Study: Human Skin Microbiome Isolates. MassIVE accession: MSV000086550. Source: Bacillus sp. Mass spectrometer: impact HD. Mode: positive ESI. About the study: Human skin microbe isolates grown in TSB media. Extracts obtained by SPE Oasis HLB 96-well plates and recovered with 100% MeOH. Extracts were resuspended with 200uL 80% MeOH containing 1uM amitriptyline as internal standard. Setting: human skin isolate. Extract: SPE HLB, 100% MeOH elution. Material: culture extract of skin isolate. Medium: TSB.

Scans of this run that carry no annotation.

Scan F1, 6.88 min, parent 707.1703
# very strong (>60%)
707.1703
# medium (5-25%)
537.4859 357.0573 355.0618 194.9850
# weak (<5%)
705.4777 705.4357 704.5063 704.4569 646.4664 538.4846 523.4707 510.4570 431.0782 429.0846 373.0893 372.0955 362.0175 361.0206 360.0239 359.0218 358.0640 356.0638 313.2621 301.0491 300.0525 299.2468 299.0538 297.0710 286.9965 285.9966 284.9996 225.0293 224.0466 223.0473 195.9865

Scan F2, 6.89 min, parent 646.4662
# very strong (>60%)
646.4658
# medium (5-25%)
534.3384
# weak (<5%)
644.4556 644.3931 644.0027 643.4303 545.4546 535.3435 523.4728 517.3124 508.4670 454.3929 453.3875 422.2095 312.2801 194.9845 95.0553

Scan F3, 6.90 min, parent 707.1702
# very strong (>60%)
707.1693
# medium (5-25%)
537.4832 357.0606 194.9848
# weak (<5%)
705.4415 704.4799 647.4739 646.4653 538.4896 510.4532 509.4467 431.0786 430.0829 373.0898 361.0164 360.0229 359.0603 359.0226 358.0551 356.0623 355.0617 343.0007 341.0059 301.0486 300.0508 299.2445 299.0523 286.9990 285.9990 284.9988 281.0399 225.0412 224.0493 223.0477 195.9875 149.0229

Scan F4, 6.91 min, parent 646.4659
# very strong (>60%)
646.4661
# medium (5-25%)
534.3385
# weak (<5%)
644.4417 536.3511 535.3422 523.4711 517.3074 508.4741 453.3906 422.2175 194.9846

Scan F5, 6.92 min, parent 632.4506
# very strong (>60%)
632.4500
# medium (5-25%)
520.3224
# weak (<5%)
629.4351 629.2004 523.3377 522.3406 521.3160 509.4560 509.4075 503.2985 476.3350 409.1998 408.1984 346.1871 240.0695 211.1290 182.0340 131.0123 123.0186 109.0738

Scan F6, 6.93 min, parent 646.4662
# very strong (>60%)
646.4666
# medium (5-25%)
534.3383
# weak (<5%)
536.3473 535.3411 517.3094 422.2105 404.1961 194.9844

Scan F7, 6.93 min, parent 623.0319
# very strong (>60%)
623.0320 540.0042
# strong (25-60%)
558.0148 477.9856 252.0726
# medium (5-25%)
541.0076 475.9895 457.9783 455.9828 415.9668 413.9714 393.9646 351.9512 331.9441 289.9325 234.0620 224.0761 206.0640 178.0669
# weak (<5%)
621.4312 478.9825 373.9576 353.9455 291.9276 269.9238 253.0750 253.0554 235.0466

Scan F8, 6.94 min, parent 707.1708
# very strong (>60%)
707.1702
# medium (5-25%)
646.4659 537.4855 357.0597 356.0610 194.9848
# weak (<5%)
705.4634 704.4550 647.4680 538.4924 523.4670 447.1121 431.0827 429.0840 373.0893 361.0185 360.0215 359.0192 358.0602 355.0612 301.0507 300.0518 299.2450 299.0484 297.0702 286.9944 285.9988 284.9980 268.9867 226.0322 225.0434 225.0298 224.0492 223.0480 195.9892 95.0566

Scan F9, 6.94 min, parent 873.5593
# very strong (>60%)
873.5599
# weak (<5%)
646.4612 645.3486 194.9848

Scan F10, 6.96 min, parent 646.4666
# very strong (>60%)
646.4661
# medium (5-25%)
534.3381
# weak (<5%)
536.3486 535.3412 517.3120 422.2084 404.1983 194.9843

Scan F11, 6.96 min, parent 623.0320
# very strong (>60%)
623.0321 540.0039
# strong (25-60%)
558.0153 477.9860 252.0724
# medium (5-25%)
541.0064 475.9893 457.9791 455.9832 415.9661 413.9711 393.9647 364.2030 351.9525 331.9445 289.9314 253.0588 234.0612 224.0758 207.0478 206.0642 178.0676
# weak (<5%)
373.9558 353.9479 235.0455 181.0304

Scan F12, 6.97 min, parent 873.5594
# very strong (>60%)
873.5584
# weak (<5%)
647.4791 646.4625 194.9834

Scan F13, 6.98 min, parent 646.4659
# very strong (>60%)
646.4657
# medium (5-25%)
534.3397
# weak (<5%)
536.3497 535.3393 517.3126 422.2091 404.2006 194.9830

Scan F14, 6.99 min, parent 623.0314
# very strong (>60%)
623.0317 540.0032
# strong (25-60%)
558.0148 477.9849 252.0725
# medium (5-25%)
541.0050 475.9899 457.9792 455.9834 415.9658 413.9702 393.9635 353.9467 351.9516 331.9446 289.9327 253.0574 235.0457 234.0609 224.0757 207.0487 206.0639 181.0298 178.0667
# weak (<5%)
364.2047

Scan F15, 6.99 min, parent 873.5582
# very strong (>60%)
873.5588
# weak (<5%)
646.4608 194.9853

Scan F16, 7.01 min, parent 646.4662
# very strong (>60%)
646.4664
# medium (5-25%)
534.3380
# weak (<5%)
536.3465 535.3406 523.4686 517.3089 507.4370 422.2098 404.1955 194.9848

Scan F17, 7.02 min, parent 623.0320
# very strong (>60%)
623.0316 540.0040
# strong (25-60%)
558.0142 477.9851
# medium (5-25%)
541.0059 475.9909 455.9837 415.9675 413.9709 393.9637 353.9477 351.9528 331.9439 289.9320 253.0576 252.0729 234.0603 224.0758 206.0639 178.0667
# weak (<5%)
457.9794 373.9568 329.9499 291.9275 235.0461 207.0486 181.0298

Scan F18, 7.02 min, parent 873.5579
# very strong (>60%)
873.5603
# weak (<5%)
711.5008 703.4535 648.4860 646.4650 645.3507 194.9828

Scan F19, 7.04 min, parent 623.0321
# very strong (>60%)
623.0319 540.0043
# strong (25-60%)
558.0156 477.9860
# medium (5-25%)
541.0065 475.9891 457.9789 455.9826 415.9659 413.9710 393.9643 373.9560 353.9466 351.9513 331.9441 289.9315 252.0729 224.0756 206.0640
# weak (<5%)
395.9590 349.9567 333.9401 329.9489 309.9404 290.9160 269.9248 253.0581 234.0616 181.0301 178.0670

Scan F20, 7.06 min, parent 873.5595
# very strong (>60%)
873.5579
# weak (<5%)
871.6309 740.4502 739.4504 725.4443 711.5125 711.4684 703.4517 647.4702 646.4669 645.3589 617.3336 510.4503 356.0735 247.1496 194.9859

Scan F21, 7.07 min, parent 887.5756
# very strong (>60%)
887.5747
# weak (<5%)
885.5640 717.4654 194.9849

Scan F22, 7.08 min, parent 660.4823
# very strong (>60%)
660.4815
# strong (25-60%)
495.2629
# medium (5-25%)
607.3884 551.3267 548.3550 496.2667 439.1975
# weak (<5%)
657.3690 608.3965 552.3278 550.3593 549.3557 534.3315 524.4765 523.4713 497.2755 467.4015 440.2007 383.1342 363.1556 360.1840 312.2411 194.9849 137.1077

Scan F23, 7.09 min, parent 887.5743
# very strong (>60%)
887.5750
# weak (<5%)
717.4712 194.9851

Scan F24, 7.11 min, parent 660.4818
# very strong (>60%)
660.4821
# strong (25-60%)
495.2643
# medium (5-25%)
607.3921 552.3268 551.3261 496.2659 439.1991
# weak (<5%)
657.3666 657.2760 608.3968 549.3531 548.3527 534.3350 531.3256 523.4685 497.2700 467.4062 440.2027 423.1868 383.1301 312.2455 194.9849

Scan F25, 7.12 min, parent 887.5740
# very strong (>60%)
887.5740
# weak (<5%)
369.2558

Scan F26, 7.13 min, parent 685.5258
# very strong (>60%)
369.2567 299.2468
# medium (5-25%)
685.5353 511.4606 510.4560 501.1975 500.1958 395.1588 371.2593 370.2597 327.2455 311.2835 300.2500 297.2300 243.2207 225.2042 207.1931 201.0554 183.0452 151.1246 137.1079 127.0157 123.0929 111.0911 109.0750 109.0007 95.0566 85.0706 81.0400 81.0040
# weak (<5%)
313.2276 297.2650 261.2299 84.9991 83.0548 69.0374

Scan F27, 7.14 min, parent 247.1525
# very strong (>60%)
124.0613
# medium (5-25%)
165.0908 148.0646 120.0546 107.0321
# weak (<5%)
189.0948 98.0310 83.0290

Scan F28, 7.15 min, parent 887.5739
# very strong (>60%)
887.5746
# weak (<5%)
645.3517 194.9856

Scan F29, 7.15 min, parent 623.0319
# very strong (>60%)
623.0312 540.0037
# strong (25-60%)
558.0158 477.9851
# medium (5-25%)
541.0076 475.9897 457.9786 455.9816 415.9656 413.9708 393.9645 351.9514 331.9450 289.9312
# weak (<5%)
478.9803 373.9566 291.9284 290.9154 269.9242

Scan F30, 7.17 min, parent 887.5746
# very strong (>60%)
887.5735
# weak (<5%)
194.9843

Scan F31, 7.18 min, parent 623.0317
# very strong (>60%)
623.0312 540.0040
# strong (25-60%)
558.0145 477.9858
# medium (5-25%)
541.0057 475.9900 457.9797 455.9829 415.9662 413.9713 393.9634 353.9463 351.9530 331.9434 289.9318
# weak (<5%)
333.9382 291.9264

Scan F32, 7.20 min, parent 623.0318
# very strong (>60%)
623.0314 540.0038
# strong (25-60%)
558.0157 477.9854
# medium (5-25%)
541.0068 475.9911 457.9797 455.9822 415.9672 413.9713 393.9640 351.9521 333.9402 331.9444 289.9324 287.9351
# weak (<5%)
478.9813 395.9585 373.9571 353.9474 329.9497 291.9268 290.9162 269.9242

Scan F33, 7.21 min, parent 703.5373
# very strong (>60%)
194.9842
# strong (25-60%)
369.2566 145.0268
# medium (5-25%)
663.4584 607.3889 551.3235 510.4536 509.4528 495.2604 387.2681 370.2579 299.2479 243.2177 225.2050 207.1934 137.1087 127.0138 125.1061 123.0914 111.0906 109.0738 109.0004 97.0721 95.0571 84.9981 83.0542 81.0380
# weak (<5%)
531.4440 355.0616 327.2452 237.0754 195.9887 165.1414 151.1252 99.0147 96.9991

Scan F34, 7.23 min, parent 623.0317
# very strong (>60%)
623.0319 540.0042
# strong (25-60%)
558.0167 477.9849
# medium (5-25%)
541.0085 475.9896 457.9781 455.9836 415.9674 413.9711 393.9639 351.9526 331.9454 290.9160 289.9312
# weak (<5%)
559.0153 373.9589 353.9495 333.9411 329.9490 311.9378 291.9253 269.9240 125.9663

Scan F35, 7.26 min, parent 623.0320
# very strong (>60%)
623.0312 540.0037
# strong (25-60%)
558.0156 477.9852
# medium (5-25%)
541.0046 475.9897 457.9784 455.9835 415.9668 413.9700 393.9641 351.9508 331.9450 289.9318
# weak (<5%)
373.9560 353.9478

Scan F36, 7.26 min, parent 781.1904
# very strong (>60%)
781.1907
# medium (5-25%)
361.0187 359.0204 357.0603 356.0603 355.0624 300.0512 299.0511 223.0476
# weak (<5%)
607.3959 523.4709 447.1143 431.0788 430.0841 429.0840 373.0874 372.0946 371.0943 362.0217 360.0201 358.0604 343.0090 301.0488 286.9975 284.9964 283.0371 282.0381 281.0375 266.9865 226.0255 225.0285 224.0481 167.0355 149.0232 122.0707 73.0152

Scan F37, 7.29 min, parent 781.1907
# very strong (>60%)
781.1902
# medium (5-25%)
361.0172 359.0210 358.0612 357.0588 356.0620 355.0623 301.0497 300.0521 299.0512 223.0477
# weak (<5%)
725.4321 607.3917 523.4656 495.2620 447.1136 432.0815 431.0802 430.0819 429.0839 375.0743 373.0908 372.0965 371.0949 360.0211 341.0059 297.0721 286.9954 285.9993 285.0011 283.0387 281.0353 225.0300 224.0475 149.0212 122.0714

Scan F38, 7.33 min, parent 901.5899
# very strong (>60%)
901.5894
# weak (<5%)
899.5298 898.6285 754.4609 739.4519 731.4818 537.4822 194.9840

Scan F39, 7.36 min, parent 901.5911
# very strong (>60%)
901.5901
# medium (5-25%)
194.9845
# weak (<5%)
753.4703 739.4449 731.4888 360.0344 238.9524 198.9573

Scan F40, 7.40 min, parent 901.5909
# very strong (>60%)
901.5878
# medium (5-25%)
194.9840
# weak (<5%)
739.5054 732.4939 731.4921 659.3561 537.4924 523.4608 360.0302 198.9546
